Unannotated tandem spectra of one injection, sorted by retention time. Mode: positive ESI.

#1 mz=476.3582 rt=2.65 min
133.0854 | 0.132
175.0953 | 0.044
177.1115 | 0.203
221.1377 | 0.107
222.1429 | 0.054
249.1104 | 0.050
265.1649 | 0.071
267.1535 | 0.049
309.1932 | 0.053
327.2057 | 0.046
371.2265 | 0.040
415.2520 | 0.060
459.2811 | 1.000
460.2812 | 0.229

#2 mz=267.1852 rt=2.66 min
115.0540 | 0.059
116.0600 | 0.048
128.0613 | 0.079
129.0690 | 0.081
141.0707 | 0.062
144.0551 | 0.048
161.0593 | 0.046
187.0754 | 0.063
207.0999 | 0.051
219.1012 | 0.040
221.1178 | 0.042
249.1119 | 1.000
250.1155 | 0.213
265.1409 | 0.107

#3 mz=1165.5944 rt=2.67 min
249.1121 | 1.000
250.1161 | 0.177
251.1236 | 0.090
267.1229 | 0.656
268.1260 | 0.097
421.1876 | 0.109

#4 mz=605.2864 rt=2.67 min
249.1107 | 0.410
250.1173 | 0.500
251.1171 | 0.224
265.1371 | 0.314
293.1369 | 0.327
337.1056 | 0.237
365.1361 | 0.616
521.1852 | 0.276
522.6879 | 0.276
602.2076 | 0.436
602.7143 | 1.000
603.2111 | 0.263
603.7074 | 0.256
605.2897 | 0.314

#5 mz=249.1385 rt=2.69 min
115.0528 | 0.560
116.0630 | 0.650
128.0619 | 0.440
129.0686 | 0.560
141.0719 | 1.000
145.0625 | 0.450
156.0588 | 0.450
159.0805 | 0.640
161.0580 | 0.550
170.0662 | 0.420
187.0740 | 0.830
189.0902 | 0.680
190.0656 | 0.500
247.0961 | 0.540

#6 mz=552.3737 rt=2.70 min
156.0761 | 0.141
181.0502 | 0.766
182.0550 | 0.121
199.0602 | 0.125
213.0790 | 0.165
235.1468 | 0.109
311.1461 | 0.238
325.0960 | 0.238
337.1035 | 1.000
343.1041 | 0.254
365.1322 | 0.137
366.1370 | 0.214
458.1519 | 0.129
550.1641 | 0.202

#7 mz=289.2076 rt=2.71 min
125.0966 | 0.251
129.0655 | 0.292
130.0497 | 1.000
142.1220 | 0.199
143.0966 | 0.073
147.0764 | 0.488
160.1331 | 0.232
202.1050 | 0.063
253.1524 | 0.057
254.1387 | 0.206
255.1430 | 0.042
271.1637 | 0.172
272.1478 | 0.074

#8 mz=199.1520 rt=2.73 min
86.0690 | 0.558
104.0471 | 0.535
107.0887 | 0.535
109.0991 | 0.535
120.9823 | 0.651
124.9884 | 0.605
127.1086 | 0.558
155.1056 | 0.838
158.9613 | 1.000
171.0348 | 0.651
179.0678 | 0.558
181.0901 | 0.605
193.0922 | 0.582
197.1199 | 0.582

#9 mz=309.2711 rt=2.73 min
100.1089 | 0.422
125.1087 | 0.430
142.1354 | 0.408
167.1327 | 0.422
184.1573 | 0.682
209.1520 | 0.400
210.1568 | 0.422
223.0952 | 0.245
226.1778 | 0.482
251.1722 | 0.548
275.1171 | 0.259
292.2132 | 0.348
300.7239 | 1.000
301.2287 | 0.504

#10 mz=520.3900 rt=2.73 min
133.0842 | 0.203
177.1117 | 0.151
219.0976 | 0.053
221.1363 | 0.096
265.1610 | 0.104
283.1788 | 0.054
309.1836 | 0.078
328.2421 | 0.057
337.1014 | 0.043
459.2773 | 0.084
460.2759 | 0.045
503.3065 | 1.000
504.3102 | 0.303
505.3140 | 0.086

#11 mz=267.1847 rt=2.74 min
165.1246 | 0.310
179.0332 | 0.298
188.0941 | 0.310
204.1591 | 0.298
222.0837 | 0.298
233.0632 | 0.345
247.2469 | 0.298
249.1120 | 1.000
249.1521 | 0.381
256.0841 | 0.298
261.1967 | 0.310
265.1046 | 0.322
265.1414 | 0.476
265.2125 | 0.298

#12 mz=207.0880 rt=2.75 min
105.0325 | 0.041
118.0390 | 0.051
119.0479 | 0.151
120.0525 | 0.049
147.0439 | 0.399
148.0476 | 0.050
149.0257 | 0.064
175.0387 | 1.000
176.0423 | 0.210
179.0701 | 0.074
192.0412 | 0.162

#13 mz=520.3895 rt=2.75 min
133.0861 | 0.230
177.1123 | 0.188
263.1210 | 0.108
265.1057 | 0.366
267.1551 | 0.157
279.1305 | 0.645
280.1344 | 0.129
281.1397 | 0.115
283.1688 | 0.112
287.1304 | 0.132
415.2610 | 0.125
459.2811 | 0.216
503.3106 | 1.000
504.3166 | 0.247

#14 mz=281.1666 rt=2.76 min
139.0344 | 0.042
151.0486 | 0.170
152.0324 | 0.124
165.0852 | 0.072
169.0577 | 0.503
170.0654 | 0.059
221.0401 | 0.047
262.1054 | 0.075
263.1049 | 0.056
279.1315 | 1.000

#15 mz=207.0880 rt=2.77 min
91.0510 | 0.099
107.0484 | 0.084
118.0392 | 0.057
119.0486 | 0.351
147.0437 | 0.424
147.0888 | 0.046
149.0231 | 0.076
149.0952 | 0.080
151.1136 | 0.049
157.0387 | 0.057
164.0419 | 0.054
175.0384 | 1.000
176.0410 | 0.177
192.0405 | 0.132

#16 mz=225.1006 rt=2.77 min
119.0479 | 0.100
147.0444 | 0.089
149.0209 | 0.063
175.0387 | 0.362
176.0417 | 0.062
192.0419 | 0.110
207.0651 | 1.000
208.0678 | 0.128

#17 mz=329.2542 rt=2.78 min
105.0336 | 0.285
149.0588 | 1.000
165.1239 | 0.221
166.0735 | 0.111
177.1177 | 0.107
191.1109 | 0.115
237.0941 | 0.150
271.1707 | 0.115
276.1337 | 0.119
281.0783 | 0.166
311.0964 | 0.130
311.1280 | 0.229
327.1306 | 0.146
327.1712 | 0.154

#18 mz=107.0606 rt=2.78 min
94.0384 | 0.826
103.0537 | 1.000
105.0313 | 0.870
105.0717 | 0.957

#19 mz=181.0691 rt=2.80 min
95.0142 | 0.447
97.9667 | 0.245
101.0953 | 0.189
108.0210 | 0.454
110.0350 | 0.266
115.0155 | 0.175
123.0101 | 0.224
138.0293 | 0.308
141.9584 | 0.182
153.0537 | 1.000
154.0589 | 0.308
159.0625 | 0.182
160.0721 | 0.196
171.0660 | 0.412

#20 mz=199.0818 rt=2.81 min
97.0266 | 0.222
110.0364 | 0.068
123.0425 | 0.133
125.0226 | 0.187
137.0570 | 0.065
140.0461 | 1.000
141.0534 | 0.079
151.0762 | 0.076
155.0711 | 0.271
155.1068 | 0.106
158.9603 | 0.089
167.1028 | 0.079
174.0747 | 0.062
181.0464 | 0.146

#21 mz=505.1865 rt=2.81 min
179.0757 | 0.258
181.0480 | 1.000
243.1591 | 0.245
255.0203 | 0.258
261.1087 | 0.245
268.1767 | 0.197
273.0092 | 0.204
279.0851 | 0.340
295.1087 | 0.265
338.1051 | 0.245
339.1185 | 0.197
432.0977 | 0.292
502.1195 | 0.728
503.1372 | 0.231

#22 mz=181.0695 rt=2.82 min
97.9706 | 0.183
108.0174 | 0.206
110.9727 | 0.199
123.0075 | 0.221
125.0595 | 0.191
126.1156 | 0.206
145.0670 | 0.199
150.0613 | 0.374
153.0530 | 1.000
153.0848 | 0.191
154.0580 | 0.199
156.0777 | 0.191
165.0888 | 0.405
171.0635 | 0.390

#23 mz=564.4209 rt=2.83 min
133.0854 | 0.366
175.0972 | 0.142
221.1331 | 0.128
249.1104 | 0.112
265.1631 | 0.103
309.1942 | 0.243
327.2090 | 0.109
337.1043 | 0.491
375.6550 | 0.084
397.2533 | 0.126
518.2812 | 0.087
547.3336 | 1.000
548.3324 | 0.315
549.3411 | 0.156

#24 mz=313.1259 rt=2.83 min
105.0322 | 0.396
108.0181 | 0.089
109.0293 | 0.094
149.0587 | 1.000
150.0613 | 0.108
151.0385 | 0.482
152.0416 | 0.096
153.0473 | 0.087
169.0495 | 0.129
209.1176 | 0.110
275.2039 | 0.089
277.1258 | 0.122
295.0809 | 0.126
311.1529 | 0.110

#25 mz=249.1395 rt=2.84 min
115.0531 | 0.338
129.0708 | 0.344
141.0705 | 0.331
144.0611 | 0.351
159.0789 | 0.507
161.0958 | 0.383
171.0798 | 0.435
173.0567 | 0.377
187.0756 | 1.000
188.0804 | 0.299
189.0892 | 0.701
204.0805 | 0.286
211.0599 | 0.318
231.0999 | 0.539

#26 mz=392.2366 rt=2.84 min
121.0282 | 0.055
142.1342 | 0.055
160.0621 | 0.119
161.1455 | 0.057
172.0600 | 0.082
173.0671 | 0.059
186.0762 | 0.057
189.0620 | 0.065
260.1495 | 1.000
261.1526 | 0.271
262.1537 | 0.071
311.0849 | 0.069
311.1081 | 0.054
361.1670 | 0.065

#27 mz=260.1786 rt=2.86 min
134.0558 | 0.661
160.0632 | 1.000
164.0712 | 0.387
172.0599 | 0.758
181.0526 | 0.387
188.0543 | 0.565
189.0604 | 0.516
189.1104 | 0.629
207.1392 | 0.613
209.1540 | 0.887
214.1443 | 0.435
222.1281 | 0.419
226.1516 | 0.387
227.1291 | 0.887

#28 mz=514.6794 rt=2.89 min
143.1174 | 0.116
149.0627 | 0.114
181.0465 | 0.125
267.1555 | 1.000
268.1584 | 0.341
269.1593 | 0.100
271.0943 | 0.341
273.1077 | 0.089
319.1208 | 0.108
320.1363 | 0.089
343.0974 | 0.133
352.2256 | 0.086
355.0784 | 0.086
485.2012 | 0.091

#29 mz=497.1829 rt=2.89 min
125.0928 | 0.100
137.0583 | 0.182
167.0668 | 0.141
181.0493 | 1.000
198.0970 | 0.178
271.1008 | 0.126
291.1194 | 0.112
325.0943 | 0.134
328.1301 | 0.119
337.1047 | 0.572
338.1064 | 0.216
343.0967 | 0.134
372.1143 | 0.108
417.0929 | 0.130

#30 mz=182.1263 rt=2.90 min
107.0700 | 0.137
129.0232 | 0.041
154.0747 | 0.076
163.1328 | 1.000
164.1363 | 0.094

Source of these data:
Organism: Homo sapiens
Instrument: maXis
Sample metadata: material: skin swab
Project: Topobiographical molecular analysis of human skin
